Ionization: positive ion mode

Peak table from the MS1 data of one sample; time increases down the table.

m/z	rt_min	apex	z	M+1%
579.545	16.96	6.0e1	-	-
605.567	16.96	6.0e1	-	-
520.479	16.96	4.2e1	-	-
498.895	16.96	3.9e1	-	-
714.671	16.96	3.3e1	-	-
559.482	16.96	3.1e1	-	-
682.617	16.96	2.3e1	-	-
401.933	16.96	2.2e1	-	-
565.540	16.97	5.2e1	-	-
443.331	16.97	3.4e1	-	-
712.664	16.97	2.8e1	-	-
143.065	16.97	2.1e1	-	-
638.646	16.98	5.6e1	-	-
637.621	16.98	4.2e1	-	-
927.507	16.98	2.5e1	-	-
541.541	16.98	2.2e1	-	-
466.419	16.98	1.9e1	-	-
497.496	16.98	1.6e1	-	-
588.543	16.99	6.9e1	-	-
615.546	16.99	3.8e1	-	-
627.549	16.99	3.1e1	-	-
599.534	16.99	3.0e1	-	-
708.725	16.99	2.2e1	-	-
146.979	17.00	4.2e1	-	-
614.504	17.01	6.9e1	-	-
630.579	17.01	6.1e1	-	-
685.424	17.01	5.9e1	-	-
103.955	17.01	2.3e1	-	-
544.467	17.01	2.4e1	-	-
731.690	17.01	1.6e1	-	-
374.297	17.02	6.4e1	-	-
672.625	17.02	4.9e1	-	-
226.213	17.02	4.1e1	-	-
1275.923	17.02	3.9e1	-	-
240.230	17.02	3.8e1	-	-
558.501	17.02	3.1e1	-	-
569.453	17.03	2.1e1	-	-
968.599	17.04	6.0e1	-	-
1128.482	17.04	2.0e1	-	-
536.504	17.05	7.1e1	-	-
1163.515	17.05	6.5e1	1	76
694.702	17.05	3.5e1	-	-
1299.481	17.05	3.0e1	-	-
1044.535	17.06	3.9e1	-	-
927.476	17.06	3.6e1	-	-
570.595	17.06	3.6e1	-	-
897.438	17.06	3.2e1	-	-
557.466	17.06	3.0e1	-	-
701.656	17.06	2.6e1	-	-
1043.518	17.06	1.9e1	-	-
660.635	17.06	7.5e1	-	-
928.523	17.06	6.0e1	-	-
968.581	17.06	5.8e1	-	-
643.578	17.06	4.7e1	-	-
687.641	17.06	4.3e1	-	-
1231.490	17.06	4.3e1	1	60
521.457	17.06	3.2e1	-	-
742.722	17.06	2.0e1	-	-
1066.551	17.07	7.6e1	1	60
581.571	17.07	7.6e1	-	-
551.521	17.07	5.5e1	-	-
631.577	17.07	5.3e1	-	-
714.665	17.07	4.5e1	-	-
599.500	17.07	3.5e1	-	-
399.305	17.07	3.4e1	-	-
869.421	17.07	2.6e1	-	-
664.665	17.08	7.6e1	-	-
921.427	17.08	6.2e1	-	-
577.530	17.08	5.9e1	-	-
508.476	17.08	5.3e1	-	-
967.525	17.08	4.8e1	-	-
995.503	17.08	3.7e1	-	-
547.487	17.08	3.7e1	-	-
963.848	17.08	3.4e1	-	-
653.662	17.08	3.0e1	-	-
591.551	17.09	7.4e1	-	-
1001.494	17.09	6.7e1	-	-
617.566	17.09	6.3e1	-	-
569.566	17.09	5.7e1	-	-
556.562	17.09	4.8e1	-	-
625.617	17.09	4.7e1	-	-
535.486	17.09	4.3e1	-	-
696.634	17.09	4.2e1	-	-
673.631	17.09	4.1e1	-	-
393.293	17.09	3.9e1	-	-
527.526	17.09	3.5e1	-	-
482.450	17.09	3.5e1	-	-
744.706	17.09	2.9e1	-	-
669.587	17.09	2.7e1	-	-
1003.522	17.09	2.2e1	-	-
522.491	17.10	7.3e1	-	-
623.608	17.10	6.7e1	-	-
626.567	17.10	6.3e1	-	-
586.518	17.10	5.5e1	-	-
512.511	17.10	5.5e1	-	-
928.538	17.10	5.1e1	-	-
584.603	17.10	4.7e1	-	-
693.702	17.10	3.0e1	-	-
484.482	17.10	2.8e1	-	-
466.436	17.10	1.9e1	-	-
647.616	17.11	5.8e1	-	-
615.535	17.11	5.2e1	-	-
706.704	17.11	4.6e1	-	-
927.492	17.11	4.3e1	-	-
639.637	17.11	4.3e1	-	-
867.433	17.11	3.0e1	-	-
492.449	17.11	2.9e1	-	-
524.513	17.12	7.4e1	-	-
561.500	17.12	5.2e1	-	-
643.591	17.12	4.9e1	-	-
506.464	17.12	4.6e1	-	-
659.614	17.12	4.4e1	-	-
679.677	17.12	4.0e1	-	-
677.674	17.12	3.9e1	-	-
1002.494	17.12	3.8e1	-	-
693.689	17.12	3.3e1	-	-
540.543	17.12	7.9e1	1	40
510.486	17.12	6.7e1	-	-
656.593	17.12	5.6e1	-	-
597.596	17.12	5.3e1	-	-
684.622	17.12	4.7e1	-	-
718.708	17.12	4.2e1	-	-
907.461	17.12	2.8e1	-	-
571.500	17.12	2.7e1	-	-
909.467	17.12	2.5e1	-	-
495.478	17.12	2.2e1	-	-
711.638	17.12	2.1e1	-	-
635.617	17.13	7.4e1	-	-
565.537	17.13	7.1e1	-	-
526.526	17.13	5.8e1	-	-
494.465	17.13	4.6e1	-	-
146.979	17.13	4.0e1	-	-
903.719	17.13	3.8e1	-	-
827.389	17.13	3.2e1	1	46
513.512	17.13	2.7e1	-	-
700.648	17.14	5.3e1	-	-
146.983	17.14	4.5e1	-	-
518.455	17.14	3.9e1	-	-
544.477	17.14	3.2e1	-	-
519.457	17.14	2.7e1	-	-
486.481	17.14	2.3e1	-	-
543.456	17.14	2.3e1	-	-
143.067	17.14	2.0e1	-	-
326.875	17.14	1.6e1	-	-
595.579	17.15	7.9e1	-	-
652.659	17.15	7.1e1	-	-
642.584	17.15	6.1e1	-	-
686.645	17.15	5.7e1	-	-
675.636	17.15	5.7e1	-	-
589.539	17.15	5.4e1	-	-
700.665	17.15	5.4e1	-	-
563.523	17.15	4.9e1	-	-
525.508	17.15	4.6e1	-	-
498.492	17.15	4.1e1	-	-
535.494	17.15	3.9e1	-	-
766.702	17.15	1.7e1	-	-
567.553	17.16	6.6e1	-	-
680.675	17.16	6.2e1	-	-
537.505	17.16	4.5e1	-	-
558.484	17.16	4.1e1	-	-
478.425	17.16	2.9e1	-	-
742.703	17.16	2.9e1	-	-
611.613	17.17	5.1e1	-	-
732.723	17.17	4.1e1	-	-
720.727	17.17	3.9e1	-	-
468.436	17.17	2.5e1	-	-
186.148	17.17	2.0e1	-	-
922.436	17.17	1.9e1	-	-
664.659	17.17	7.6e1	-	-
633.602	17.17	7.4e1	-	-
645.603	17.17	6.0e1	-	-
586.524	17.17	5.6e1	-	-
556.567	17.17	5.0e1	-	-
523.493	17.17	4.1e1	-	-
243.930	17.17	1.9e1	-	-
786.759	17.17	1.7e1	-	-
617.564	17.18	7.0e1	-	-
522.501	17.18	6.6e1	-	-
663.645	17.18	5.6e1	-	-
665.663	17.18	5.5e1	-	-
651.656	17.18	4.8e1	-	-
484.471	17.18	2.7e1	-	-
595.584	17.19	7.7e1	-	-
560.506	17.19	6.8e1	-	-
574.530	17.19	6.8e1	-	-
661.634	17.19	5.2e1	-	-
587.518	17.19	5.1e1	-	-
393.289	17.19	3.6e1	-	-
533.478	17.19	3.2e1	-	-
699.620	17.19	3.0e1	-	-
690.682	17.20	7.6e1	-	-
526.518	17.20	6.9e1	-	-
614.559	17.20	6.8e1	-	-
603.546	17.20	5.7e1	-	-
413.272	17.20	5.6e1	-	-
539.527	17.20	5.4e1	-	-
714.673	17.20	3.9e1	-	-
573.499	17.20	3.9e1	-	-
528.542	17.20	3.4e1	-	-
938.744	17.20	2.1e1	-	-
759.697	17.20	2.0e1	-	-
600.536	17.21	6.4e1	-	-
706.700	17.21	5.5e1	-	-
498.896	17.21	5.2e1	-	-
718.701	17.21	4.9e1	-	-
542.557	17.21	3.5e1	-	-
627.551	17.21	3.4e1	-	-
768.728	17.21	2.6e1	-	-
355.271	17.21	2.5e1	-	-
720.715	17.22	4.9e1	-	-
525.516	17.22	4.6e1	-	-
703.684	17.22	4.2e1	-	-
530.461	17.22	2.7e1	-	-
186.143	17.22	2.4e1	-	-
102.086	17.22	1.8e1	-	-
593.568	17.23	7.6e1	-	-
579.556	17.23	7.4e1	-	-
553.537	17.23	6.3e1	-	-
686.657	17.23	6.1e1	-	-
680.691	17.23	5.5e1	-	-
539.516	17.23	5.2e1	-	-
601.529	17.23	4.9e1	-	-
507.457	17.23	2.5e1	-	-
745.724	17.23	2.5e1	-	-
530.838	17.23	2.2e1	-	-
605.575	17.23	7.0e1	-	-
441.293	17.23	6.2e1	-	-
546.493	17.23	5.8e1	-	-
633.610	17.23	5.5e1	-	-
615.542	17.23	5.2e1	-	-
535.488	17.23	3.9e1	-	-
691.663	17.23	3.8e1	-	-
802.774	17.23	3.2e1	-	-
514.524	17.23	3.1e1	-	-
584.508	17.23	3.0e1	-	-
709.716	17.23	2.8e1	-	-
401.940	17.23	2.4e1	-	-
468.441	17.23	2.1e1	-	-
583.463	17.23	1.6e1	-	-
454.444	17.23	1.6e1	-	-
678.669	17.24	7.4e1	-	-
399.319	17.24	5.1e1	-	-
583.594	17.24	4.7e1	-	-
537.515	17.24	4.7e1	-	-
406.330	17.24	4.1e1	-	-
770.844	17.24	3.8e1	-	-
641.566	17.24	3.1e1	-	-
526.423	17.24	2.2e1	-	-
867.411	17.24	2.1e1	-	-
752.672	17.24	1.5e1	-	-
954.610	17.25	3.1e1	-	-
509.478	17.25	2.7e1	-	-
464.400	17.25	1.9e1	-	-
526.528	17.26	6.9e1	-	-
647.617	17.26	6.0e1	-	-
603.556	17.26	5.6e1	-	-
510.491	17.26	5.4e1	-	-
645.600	17.26	5.3e1	-	-
487.357	17.26	5.1e1	-	-
443.329	17.26	4.9e1	-	-
569.570	17.26	4.8e1	-	-
598.507	17.26	3.4e1	-	-
728.669	17.26	3.3e1	-	-
744.702	17.26	3.0e1	-	-
701.400	17.27	7.6e1	-	-
649.635	17.27	6.1e1	-	-
1347.867	17.27	4.1e1	1	105
1083.743	17.27	3.7e1	-	-
707.477	17.27	2.7e1	-	-
819.523	17.27	2.6e1	-	-
419.302	17.27	2.0e1	-	-
565.548	17.28	7.3e1	-	-
680.469	17.28	7.1e1	-	-
512.509	17.28	4.7e1	-	-
523.490	17.28	4.5e1	-	-
547.488	17.28	4.4e1	-	-
746.735	17.28	3.4e1	-	-
521.478	17.28	2.9e1	-	-
741.873	17.28	2.6e1	-	-
666.671	17.28	6.8e1	-	-
583.581	17.28	5.7e1	-	-
601.544	17.28	5.2e1	-	-
558.491	17.28	5.1e1	-	-
683.625	17.28	3.0e1	-	-
772.780	17.28	2.2e1	-	-
834.714	17.28	1.8e1	-	-
508.471	17.29	5.5e1	-	-
441.303	17.29	4.3e1	-	-
1083.759	17.29	4.1e1	1	81
393.295	17.29	2.6e1	-	-
695.699	17.29	2.4e1	-	-
339.341	17.29	1.9e1	-	-
579.548	17.30	6.7e1	-	-
714.668	17.30	6.6e1	-	-
586.525	17.30	5.0e1	-	-
525.505	17.30	3.9e1	-	-
730.707	17.30	3.7e1	-	-
671.612	17.30	3.6e1	-	-
533.468	17.30	3.4e1	-	-
903.731	17.30	3.3e1	1	91
419.310	17.30	1.8e1	-	-
438.397	17.30	1.4e1	-	-
534.494	17.31	7.1e1	-	-
838.822	17.31	3.7e1	-	-
589.537	17.32	5.8e1	-	-
734.767	17.32	4.9e1	-	-
663.641	17.32	4.6e1	-	-
938.727	17.32	2.5e1	-	-
690.672	17.33	7.2e1	-	-
265.962	17.33	7.1e1	-	-
338.337	17.33	7.0e1	-	-
577.540	17.33	6.9e1	-	-
413.265	17.33	5.0e1	-	-
569.577	17.33	4.9e1	-	-
469.919	17.33	3.7e1	-	-
537.904	17.33	2.4e1	-	-
511.478	17.33	2.2e1	-	-
600.530	17.34	5.9e1	-	-
706.694	17.34	5.8e1	-	-
575.528	17.34	5.3e1	-	-
634.878	17.34	5.0e1	-	-
572.504	17.34	4.6e1	-	-
639.654	17.34	4.3e1	-	-
585.518	17.34	3.1e1	-	-
673.629	17.34	4.3e1	-	-
756.697	17.34	2.2e1	-	-
658.619	17.35	7.6e1	-	-
522.489	17.35	6.4e1	-	-
631.576	17.35	5.9e1	-	-
611.604	17.35	5.6e1	-	-
726.672	17.35	3.0e1	-	-
516.448	17.35	2.7e1	-	-
683.611	17.35	2.7e1	-	-
355.275	17.35	2.2e1	-	-
452.411	17.35	1.8e1	-	-
566.871	17.36	6.2e1	-	-
634.865	17.36	5.1e1	-	-
570.577	17.36	5.0e1	-	-
705.696	17.36	4.9e1	-	-
573.495	17.36	4.5e1	-	-
906.800	17.36	3.3e1	-	-
739.656	17.36	1.7e1	-	-
107.966	17.36	1.4e1	-	-
442.308	17.36	1.4e1	-	-
542.560	17.37	3.7e1	-	-
528.539	17.37	3.0e1	-	-
747.722	17.37	1.3e1	-	-
563.513	17.38	5.7e1	-	-
694.688	17.38	4.7e1	-	-
573.513	17.38	3.2e1	-	-
129.986	17.38	2.9e1	-	-
519.457	17.38	2.2e1	-	-
670.613	17.39	5.5e1	-	-
645.596	17.39	5.5e1	-	-
512.503	17.39	5.3e1	-	-
413.262	17.39	5.0e1	-	-
537.508	17.39	4.8e1	-	-
629.565	17.39	4.7e1	-	-
775.542	17.39	4.5e1	-	-
583.602	17.39	4.5e1	-	-
406.324	17.39	4.3e1	-	-
513.515	17.39	2.9e1	-	-
500.505	17.39	2.4e1	-	-
1142.724	17.39	1.3e1	-	-
581.570	17.39	7.2e1	-	-
525.515	17.39	5.4e1	-	-
498.491	17.39	4.5e1	-	-
549.498	17.39	4.4e1	-	-
734.756	17.39	4.2e1	-	-
676.667	17.40	7.7e1	-	-
548.511	17.40	7.1e1	-	-
605.561	17.40	6.8e1	-	-
692.686	17.40	6.2e1	-	-
586.517	17.40	6.1e1	-	-
498.898	17.40	6.0e1	-	-
506.456	17.40	4.3e1	-	-
671.617	17.40	4.1e1	-	-
838.822	17.40	3.8e1	-	-
559.484	17.40	3.7e1	-	-
906.817	17.40	3.0e1	-	-
514.530	17.40	2.9e1	-	-
509.480	17.40	2.7e1	-	-
577.533	17.41	7.4e1	-	-
362.921	17.41	6.8e1	-	-
595.592	17.41	6.8e1	-	-
656.598	17.41	6.5e1	1	60
647.625	17.41	6.3e1	-	-
157.082	17.41	5.2e1	-	-
561.511	17.41	4.6e1	-	-
684.190	17.41	3.6e1	-	-
732.725	17.41	3.3e1	-	-
699.196	17.41	2.8e1	-	-
569.450	17.41	2.1e1	-	-
265.957	17.42	7.4e1	-	-
600.543	17.42	6.1e1	-	-
702.853	17.42	5.7e1	-	-
520.476	17.42	5.3e1	-	-
691.654	17.42	4.8e1	-	-
770.820	17.42	4.6e1	-	-
698.208	17.42	3.7e1	-	-
